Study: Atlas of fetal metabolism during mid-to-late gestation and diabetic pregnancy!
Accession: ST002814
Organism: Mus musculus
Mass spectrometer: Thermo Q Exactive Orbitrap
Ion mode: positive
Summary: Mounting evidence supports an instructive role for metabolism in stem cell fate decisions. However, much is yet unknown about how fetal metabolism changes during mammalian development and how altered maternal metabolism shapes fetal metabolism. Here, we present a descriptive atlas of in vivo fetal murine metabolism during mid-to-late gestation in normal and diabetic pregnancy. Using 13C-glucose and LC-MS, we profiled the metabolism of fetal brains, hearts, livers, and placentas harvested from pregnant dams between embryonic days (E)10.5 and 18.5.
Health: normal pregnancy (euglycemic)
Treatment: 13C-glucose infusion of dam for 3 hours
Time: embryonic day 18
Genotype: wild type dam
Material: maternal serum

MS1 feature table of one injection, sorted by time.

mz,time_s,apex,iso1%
388.045,631,1.9e4,-
293.233,631,1.9e4,-
139.979,631,9.3e3,-
333.967,631,8.4e3,-
231.968,634,1.6e4,-
376.123,634,1.1e4,-
245.983,634,8.8e3,-
226.107,634,6.1e3,-
353.996,638,6.4e4,-
334.964,638,4.1e4,-
157.013,638,2.5e4,-
205.129,638,1.7e4,-
419.997,638,7.2e3,-
136.075,638,7.1e3,-
233.963,638,6.8e3,-
262.143,638,6.6e3,-
164.128,638,6.5e3,-
193.034,641,3.0e5,23
147.029,641,1.7e5,19
213.070,641,1.5e5,23
268.065,641,1.3e5,27
175.023,641,7.5e4,-
139.002,641,5.5e4,-
296.097,641,4.5e4,-
129.018,641,4.0e4,-
314.053,641,3.8e4,-
214.933,641,2.4e4,-
238.091,641,2.1e4,-
176.027,641,2.0e4,-
224.076,641,1.7e4,-
140.006,641,1.4e4,-
220.182,641,7.6e3,-
254.160,641,7.0e3,-
298.059,644,3.4e5,-
407.042,644,3.1e5,-
407.029,644,2.2e5,-
274.040,644,2.0e5,28
218.026,644,1.9e5,22
408.045,644,1.6e5,-
299.062,644,1.5e5,-
